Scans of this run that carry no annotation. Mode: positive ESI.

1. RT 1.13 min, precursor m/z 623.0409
125.9917 41
289.9441 69
331.9536 89
351.9610 48
393.9721 204
395.9703 47
413.9754 106
415.9734 109
455.9873 155
457.9835 44
475.9942 160
477.9900 364
540.0063 965
541.0086 89
558.0159 279
623.0322 999

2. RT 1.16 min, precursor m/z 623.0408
331.9552 83
351.9624 68
353.9539 44
393.9711 163
413.9790 107
415.9730 118
455.9868 160
457.9844 69
475.9940 204
477.9899 334
540.0060 999
541.0084 101
558.0179 332

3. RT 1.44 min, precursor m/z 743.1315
105.0697 149
122.0968 161
622.0269 999
623.0228 94
624.0278 36
644.0198 48

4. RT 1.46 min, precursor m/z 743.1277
105.0702 353
106.0734 44
122.0967 228
602.0248 55
622.0294 999
623.0491 71
644.0038 58
645.0176 37
705.9852 50

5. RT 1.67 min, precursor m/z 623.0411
289.9455 45
331.9546 96
351.9606 45
393.9703 150
413.9781 92
415.9737 134
455.9890 192
457.9848 49
475.9954 193
477.9906 394
478.9931 42
540.0063 999
541.0072 123
558.0151 331
559.0181 49

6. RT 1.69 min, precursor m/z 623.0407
289.9453 48
331.9527 94
351.9600 73
353.9565 43
393.9706 170
413.9769 107
415.9726 130
455.9884 141
457.9859 67
475.9948 202
477.9894 357
540.0054 999
541.0089 103
558.0170 332

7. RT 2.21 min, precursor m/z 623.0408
269.9370 44
289.9443 49
331.9554 88
351.9621 64
393.9709 154
413.9768 82
415.9731 114
455.9877 193
457.9822 64
475.9944 176
477.9897 303
540.0064 895
541.0087 119
558.0157 247
623.0320 999

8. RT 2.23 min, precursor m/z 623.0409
125.9927 43
289.9433 45
331.9548 81
351.9622 73
353.9577 52
393.9726 179
395.9671 41
413.9771 134
415.9722 131
416.9577 39
455.9873 176
475.9940 179
477.9897 331
540.0066 999
541.0093 118
558.0162 324
623.0319 979

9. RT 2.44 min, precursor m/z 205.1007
91.0538 312
103.0544 50
115.0542 587
116.0526 54
117.0586 426
118.0653 999
119.0697 58
127.0553 47
130.0652 316
132.0810 251
140.0499 81
142.0645 281
143.0737 569
144.0457 47
144.0806 263
146.0609 272
155.0603 43
170.0613 76

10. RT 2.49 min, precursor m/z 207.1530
72.0813 72
91.0550 999
92.0596 48
103.0548 57
104.0624 56
105.0691 40
115.0545 167
116.0558 71
117.0594 104
118.0655 300
130.0650 72
132.0821 58
141.0577 65
142.0648 109
143.0743 216
144.0818 114
146.0601 36
160.0928 43

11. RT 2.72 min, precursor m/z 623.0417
289.9437 46
331.9562 73
351.9608 64
393.9725 175
413.9778 103
415.9734 125
455.9878 147
457.9846 61
475.9941 190
477.9903 327
540.0065 999
541.0093 133
558.0164 301
559.0192 37

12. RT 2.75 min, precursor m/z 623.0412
289.9447 61
331.9534 95
351.9588 59
353.9559 45
393.9718 195
395.9643 47
413.9778 108
415.9725 120
455.9883 160
457.9843 66
475.9944 207
477.9902 360
478.9864 52
540.0070 999
541.0093 108
558.0159 353

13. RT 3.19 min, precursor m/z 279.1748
65.0383 75
86.0113 50
86.0953 46
92.0501 214
95.0611 83
103.0550 369
105.0456 47
107.0603 55
108.0457 213
120.0809 999
121.0852 46
122.0746 63
123.0795 71
124.0884 623
156.0118 63
186.0330 173
204.0407 66
213.1126 83

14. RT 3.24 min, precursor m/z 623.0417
289.9433 41
331.9547 91
351.9613 62
353.9565 40
393.9726 154
413.9773 106
415.9720 80
455.9894 184
457.9812 57
475.9911 150
477.9899 334
540.0063 837
541.0091 99
558.0169 293
559.0182 49
623.0331 999

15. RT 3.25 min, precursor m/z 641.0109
356.1210 349
602.0289 999

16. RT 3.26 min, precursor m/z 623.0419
125.9911 54
289.9439 51
290.9294 46
331.9535 92
351.9606 52
393.9707 191
395.9667 40
413.9770 112
415.9744 136
455.9895 208
457.9837 53
475.9945 236
477.9897 434
478.9899 42
540.0060 999
541.0111 90
558.0169 359
559.0186 70

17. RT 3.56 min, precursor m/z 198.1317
65.0398 108
91.0553 999
92.0562 111
122.9515 68
138.9491 118
156.9623 74
158.9701 58
168.9259 54

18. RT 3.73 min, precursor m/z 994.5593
637.2996 40
671.3218 70
768.3802 999
769.3718 225
770.3829 101
994.5492 401

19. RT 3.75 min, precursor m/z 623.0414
331.9577 70
351.9621 57
353.9556 53
373.9614 45
393.9715 190
413.9791 100
415.9741 110
455.9885 152
457.9864 44
475.9946 142
477.9896 351
478.9922 46
540.0062 999
541.0086 104
558.0163 293

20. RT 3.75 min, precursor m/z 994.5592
286.1487 37
671.3204 83
734.4099 37
768.3797 999
769.3835 351
770.3904 66
771.3868 43
994.5485 515

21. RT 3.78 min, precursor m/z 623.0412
289.9421 55
331.9536 71
351.9602 75
353.9572 48
393.9700 158
413.9767 125
415.9728 128
455.9909 137
457.9865 51
475.9951 230
477.9888 305
478.9872 44
540.0056 999
541.0106 106
558.0164 336

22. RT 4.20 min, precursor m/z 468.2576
139.0113 32
156.0788 61
225.1420 65
270.1340 34
271.1461 52
283.1506 46
285.1593 303
286.1638 34
343.1664 165
344.1746 999
345.1795 363

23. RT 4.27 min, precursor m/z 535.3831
84.0811 81
123.0455 59
129.1024 242
130.0869 298
147.1109 332
241.1668 67
293.2273 59
317.2310 78
335.2349 213
353.2466 103
354.2612 58
405.1561 58
499.3594 94
500.3614 62
517.3658 534
518.3636 274
519.3646 70
535.3755 999

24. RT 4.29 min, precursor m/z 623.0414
289.9441 76
331.9523 89
351.9595 77
353.9597 49
393.9714 183
395.9694 41
413.9778 121
415.9754 136
455.9878 143
457.9841 76
475.9953 194
477.9891 414
540.0064 999
541.0085 107
558.0173 329

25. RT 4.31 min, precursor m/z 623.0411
125.9927 48
331.9511 55
351.9633 60
393.9715 168
413.9754 100
415.9741 107
455.9863 194
457.9821 69
475.9940 214
477.9891 380
540.0062 999
541.0103 105
558.0173 273

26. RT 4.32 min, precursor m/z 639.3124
139.1024 49
226.1170 85
229.1562 268
251.1289 53
323.1432 58
345.1442 999
346.1490 246
416.9874 54
470.2297 49
515.2377 54
551.3043 53

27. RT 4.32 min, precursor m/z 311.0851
92.0497 105
108.0454 239
125.0569 30
154.0600 117
155.0717 36
156.0115 383
156.0773 999
157.0150 36
157.0792 49
173.0593 46
218.0224 133
230.0812 35
245.1046 156
246.1070 38

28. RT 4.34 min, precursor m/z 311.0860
65.0398 79
92.0499 584
93.0566 57
108.0446 726
109.0469 58
125.0609 43
127.0509 64
141.0547 80
154.0611 150
155.0656 38
156.0117 277
156.0770 999
157.0146 46
173.0578 113
218.0238 45
230.0787 57
245.1028 79
311.0829 44

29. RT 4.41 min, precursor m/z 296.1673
96.0809 85
110.0624 333
124.0759 999
125.0837 463
126.0904 82
136.0755 146
164.0715 410
179.0974 59
180.1023 126
211.1241 123
212.1285 71
225.1398 162
237.1115 111
270.1376 62
283.1427 166
284.1510 79
285.1615 454
286.1639 57

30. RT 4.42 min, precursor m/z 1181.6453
591.2479 47
591.3157 999
592.3179 475
593.3250 115

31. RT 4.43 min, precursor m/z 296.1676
84.9588 103
96.0824 162
110.0598 503
124.0757 999
125.0828 381
164.0710 223
179.1049 95
180.0977 96
211.1265 125
212.1338 88
225.1383 86
237.1155 116
271.1443 88
285.1607 530

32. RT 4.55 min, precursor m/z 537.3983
84.0832 249
128.0721 123
129.1006 173
130.0872 152
147.1149 430
157.1073 61
159.1182 151
209.1359 93
227.1427 77
319.2430 144
337.2554 353
338.2546 215
483.3574 999
484.3657 99
501.3683 444
502.3694 138
519.3811 274
520.3772 123

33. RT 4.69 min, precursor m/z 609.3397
73.0287 66
167.0837 71
180.1039 999
181.1075 53
182.0832 54
287.1428 67
303.1712 610
304.1689 136
484.2388 82

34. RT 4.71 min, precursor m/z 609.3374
124.0758 207
163.1051 55
180.1032 999
287.1460 74
303.1703 835
304.1747 228
317.1545 61
367.1774 63
480.2503 60
484.2467 99
485.2461 56
609.3411 138

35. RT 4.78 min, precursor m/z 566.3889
89.0582 76
159.0772 142
176.1012 111
187.1502 89
227.1386 99
229.1556 105
241.1200 157
319.2418 227
320.2472 207
337.2550 382
338.2566 136
469.3459 87
495.3241 999
496.3265 508
497.3248 86
512.3463 88
530.3529 103
548.3735 86

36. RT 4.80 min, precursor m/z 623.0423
269.9379 38
289.9478 50
290.9276 42
331.9520 65
351.9590 69
373.9665 41
393.9725 154
395.9686 51
413.9757 113
415.9735 119
455.9888 180
457.9815 63
475.9945 169
477.9896 380
478.9904 40
540.0058 999
541.0141 107
558.0161 276

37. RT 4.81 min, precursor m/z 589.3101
89.0599 83
133.0861 116
343.1649 96
344.1708 98
346.1934 111
348.2084 222
390.1826 93
392.1978 162
405.2041 180
406.2173 117
421.2350 218
462.2039 359
463.2074 260
464.2189 999
465.2267 934
466.2305 606
467.2362 153
587.2859 102

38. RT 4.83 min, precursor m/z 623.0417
125.9926 39
289.9440 54
331.9512 76
351.9608 52
393.9713 161
413.9765 115
415.9718 130
455.9882 144
457.9857 51
475.9939 172
477.9906 386
478.9815 45
540.0065 999
541.0072 117
558.0165 298
559.0193 51

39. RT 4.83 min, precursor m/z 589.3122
73.0291 50
89.0600 56
133.0859 83
299.1390 72
346.1917 85
348.2086 168
392.1945 153
405.2064 56
406.2108 175
421.2364 215
422.2399 80
447.2184 72
462.2028 102
463.2090 84
464.2180 999
465.2238 855
466.2296 324
467.2359 56

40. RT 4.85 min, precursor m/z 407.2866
105.0713 286
107.0869 343
133.1029 333
145.1020 657
147.1173 528
157.1018 509
159.1170 435
161.1327 347
197.1328 374
199.1487 636
213.1647 999
227.1450 289
245.1531 310
307.2436 526
325.2556 527
326.2566 323
353.2475 637
371.2609 361

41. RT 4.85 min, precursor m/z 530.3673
73.0274 65
80.0549 67
89.0606 51
110.0725 433
111.0759 54
124.0807 61
133.0859 105
156.0782 999
157.0748 50
177.1163 47
445.2263 140
463.2351 103
481.2463 124
482.2546 97
494.3377 192
495.3471 137
512.3489 909
513.3460 304

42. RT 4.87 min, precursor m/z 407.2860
105.0711 396
107.0856 367
133.1025 301
143.0849 364
145.1014 859
147.1183 363
157.1003 332
159.1171 435
161.1335 293
197.1311 419
199.1516 454
211.1492 312
213.1636 803
227.1443 327
307.2427 419
325.2520 627
353.2483 999
371.2561 669

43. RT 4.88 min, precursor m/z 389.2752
93.0706 253
105.0711 229
107.0866 253
119.0862 284
123.0814 220
145.1015 286
159.1169 432
183.1154 300
197.1327 236
199.1479 348
211.1497 280
223.1485 218
227.1425 458
229.1612 279
335.2359 513
353.2485 999
354.2491 250
371.2589 425

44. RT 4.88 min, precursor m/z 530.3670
73.0298 57
110.0712 412
121.0623 72
156.0765 999
355.1470 47
427.2079 66
429.2596 81
445.2248 383
446.2232 71
463.2354 198
466.3457 71
467.3489 50
481.2477 183
482.2545 66
494.3335 136
495.3346 62
512.3527 384
513.3510 295

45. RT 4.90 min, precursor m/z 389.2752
93.0704 415
95.0855 377
105.0714 330
107.0862 385
119.0860 438
133.1023 403
145.1019 558
157.1009 404
159.1172 545
171.1165 327
173.1330 326
199.1484 353
211.1492 352
223.1485 336
227.1431 434
335.2366 475
353.2479 999
371.2616 475

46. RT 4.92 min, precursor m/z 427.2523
79.0541 939
181.0877 984
372.2621 878
425.2523 999

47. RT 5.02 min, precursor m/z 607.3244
137.0640 52
148.0761 350
166.0865 999
167.0895 180
180.1022 222
231.1578 54
273.1624 300
287.1490 48
291.1702 237
292.1793 68
304.1434 56
304.1817 48
414.2520 49
464.2331 51
468.2434 59

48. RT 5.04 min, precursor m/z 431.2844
93.0742 202
107.0881 234
135.1199 359
147.1170 186
197.1353 186
214.1620 205
321.1328 205
355.2646 532
356.2613 272
393.2120 804
411.2210 999
412.2188 394
429.2349 743

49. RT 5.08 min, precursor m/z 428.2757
95.0858 81
107.0862 90
145.0974 91
161.1327 125
229.1519 80
245.1525 225
247.1719 130
319.2394 89
337.2556 160
353.2449 232
354.2579 330
355.2184 81
355.2625 999
356.2705 248
371.2591 100
372.2621 224
373.2739 690
374.2788 102

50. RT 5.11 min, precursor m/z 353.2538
95.0857 240
131.0858 276
143.0861 999
145.1010 789
157.1014 772
169.1027 449
170.1081 450
171.1181 509
183.1169 546
185.1333 640
195.1191 277
197.1324 363
199.1489 240
209.1326 507
225.1648 394
235.1488 462
253.1604 259
297.1864 310

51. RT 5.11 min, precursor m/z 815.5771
245.1565 97
271.1709 117
311.2032 32
317.2284 36
335.2383 225
336.2420 84
337.2508 33
353.2481 999
354.2514 281
355.2632 420
356.2656 112
371.2593 541
372.2622 141
373.2740 310
374.2783 120
389.2696 555
390.2732 180

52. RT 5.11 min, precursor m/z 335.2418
155.0868 281
158.1059 76
168.0919 91
169.0990 109
171.1177 131
183.1172 379
194.1087 131
199.1541 126
209.1335 999
210.1363 288
221.1346 122
225.1284 92
227.1521 96
228.1498 162
261.1599 88
262.1702 79
263.1812 198
317.2264 114

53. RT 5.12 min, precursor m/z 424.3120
143.0854 102
145.1027 91
197.1344 85
209.1345 128
225.1641 82
235.1479 149
245.1541 237
253.1594 116
259.1688 93
271.1702 166
311.1994 98
317.2265 161
335.2394 534
353.2480 999
354.2511 190
371.2603 197
409.2057 311
410.2113 97

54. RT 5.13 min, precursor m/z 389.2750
95.0864 468
119.0862 397
133.1021 546
143.0861 490
145.1020 624
157.1018 551
159.1178 421
183.1175 415
185.1333 432
197.1332 499
199.1487 385
209.1332 440
211.1493 416
225.1642 372
227.1438 427
317.2268 460
335.2377 991
353.2480 999

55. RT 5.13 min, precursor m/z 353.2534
143.0858 999
145.1019 850
155.0855 320
157.1016 749
169.1014 528
170.1096 427
171.1171 332
183.1177 595
184.1257 251
185.1323 477
196.1245 467
197.1329 393
199.1490 313
209.1330 676
225.1645 442
227.1440 258
235.1484 720
297.1864 361

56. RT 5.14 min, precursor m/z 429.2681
95.0855 83
143.0853 73
145.1039 80
157.1005 101
197.1342 91
209.1326 117
211.1481 82
225.1631 88
227.1415 115
317.2252 146
335.2384 234
336.2387 128
353.2484 663
354.2512 195
371.2603 174
409.2079 456
410.2067 166
427.2154 999

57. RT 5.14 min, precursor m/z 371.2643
105.0700 476
107.0859 352
119.0866 318
133.1016 681
143.0852 461
145.1013 631
155.0856 495
157.1017 461
159.1179 498
169.1023 429
183.1178 416
185.1324 370
197.1333 743
199.1490 417
211.1478 611
227.1432 476
335.2377 970
353.2475 999

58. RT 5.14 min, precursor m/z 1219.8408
353.2486 205
354.2504 43
371.2590 119
389.2692 543
390.2725 137
407.2802 753
408.2831 184
409.2867 36
795.5419 79
796.5455 51
813.5513 999
814.5551 549
815.5571 154
816.5585 37

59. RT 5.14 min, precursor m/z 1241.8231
424.3068 51
425.3091 37
429.2625 461
430.2650 112
629.3904 39
629.8901 35
831.5800 34
835.5327 999
836.5354 555
837.5386 158

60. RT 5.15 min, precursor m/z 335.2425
155.0856 224
157.1009 146
167.0831 103
169.0999 171
179.0884 111
180.0931 94
183.1170 326
184.1235 94
194.1098 128
197.1336 122
207.1198 124
209.1322 999
210.1381 155
227.1451 258
263.1773 171
275.1770 94
291.2108 115
317.2278 115

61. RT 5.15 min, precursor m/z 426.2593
243.1419 63
245.1570 107
253.1598 59
271.1699 146
285.1856 48
307.2408 53
317.2284 76
335.2387 366
336.2419 91
353.2483 999
354.2512 241
355.2572 48
371.2588 429
372.2599 56
389.2681 137
399.2401 58
408.2414 82
409.2083 74

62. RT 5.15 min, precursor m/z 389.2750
93.0708 359
95.0868 397
105.0705 452
107.0864 348
119.0859 359
133.1018 472
143.0864 525
145.1018 620
157.1016 524
159.1176 374
183.1174 496
197.1331 515
199.1486 383
211.1482 410
227.1440 427
317.2277 422
335.2375 751
353.2474 999

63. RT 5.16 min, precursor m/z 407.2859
105.0709 201
119.0863 201
145.1016 342
147.1174 295
157.1020 235
159.1175 345
197.1331 521
199.1489 343
213.1649 611
227.1446 210
243.1390 988
244.1422 197
307.2428 920
308.2456 210
335.2369 518
353.2477 999
354.2505 260
371.2576 196

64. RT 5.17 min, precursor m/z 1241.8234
424.3069 39
429.2629 579
430.2642 151
431.2691 37
835.5327 999
836.5353 528
837.5402 133

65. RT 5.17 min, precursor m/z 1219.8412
353.2513 74
354.2495 31
371.2583 46
389.2679 260
390.2738 71
407.2800 999
408.2836 228
409.2877 46
813.5510 617
814.5551 272
815.5519 96

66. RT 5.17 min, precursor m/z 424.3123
143.0845 160
197.1308 167
211.1513 159
213.1640 185
225.1674 220
235.1468 225
243.1385 360
253.1623 184
271.1706 333
297.1857 204
307.2423 304
317.2263 222
335.2368 941
336.2453 184
353.2504 999
354.2507 481
371.2599 392
409.2075 310

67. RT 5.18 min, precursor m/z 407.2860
105.0707 230
145.1015 504
147.1164 354
157.1018 269
159.1177 393
171.1175 260
183.1166 228
185.1329 268
197.1330 539
199.1490 420
211.1498 223
213.1647 627
225.1643 315
243.1386 999
307.2423 876
335.2387 415
353.2490 840
354.2505 251

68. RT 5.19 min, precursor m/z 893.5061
353.2458 35
429.2668 162
430.2613 153
451.2449 150
452.2567 35
479.2162 36
485.2217 44
487.2206 999
487.2995 54
488.2218 270
489.2176 316
490.2213 99
492.3319 38
836.5328 47
851.4858 40
857.5179 55
858.5067 34
893.4946 49

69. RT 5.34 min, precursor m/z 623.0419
289.9424 69
290.9267 45
331.9565 53
351.9609 51
353.9547 44
393.9718 128
413.9770 102
415.9727 130
455.9881 179
475.9946 184
477.9909 386
478.9937 45
540.0062 999
541.0075 115
558.0172 302
559.0228 46

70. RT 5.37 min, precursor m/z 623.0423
331.9557 95
351.9578 51
393.9730 172
413.9778 110
415.9726 143
455.9882 155
457.9827 51
475.9947 209
477.9905 358
478.9872 42
540.0061 999
541.0084 128
558.0162 346

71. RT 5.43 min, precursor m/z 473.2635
355.2642 125
356.2688 45
357.2773 69
417.2397 62
429.2338 45
431.2768 999
432.2796 277
433.2805 65
447.2421 106
449.2857 45
465.2608 69

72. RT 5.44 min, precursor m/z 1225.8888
355.2643 90
373.2750 373
374.2787 92
391.2858 49
799.5729 109
800.5757 62
817.5829 999
818.5865 519
819.5895 144

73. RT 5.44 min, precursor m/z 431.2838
119.0870 11
145.1015 16
147.1161 16
159.1197 14
161.1335 12
199.1509 16
213.1637 13
227.1826 15
245.1565 11
355.2647 126
356.2669 57
357.2685 17
393.2124 62
394.2158 19
411.2212 85
412.2253 25
429.2322 83
431.2773 999

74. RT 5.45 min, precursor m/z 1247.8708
426.3228 66
427.3264 36
431.2780 221
432.2809 50
817.5823 75
818.5866 112
819.5899 42
835.6152 50
839.5650 999
840.5684 517
841.5720 131
855.5298 31

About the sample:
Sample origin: Homo sapiens
MS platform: maXis
Study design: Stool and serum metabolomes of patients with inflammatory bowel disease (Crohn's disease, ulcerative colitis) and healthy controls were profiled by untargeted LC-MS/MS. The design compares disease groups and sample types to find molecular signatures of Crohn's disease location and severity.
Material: feces
Clinical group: Crohn's disease
Title: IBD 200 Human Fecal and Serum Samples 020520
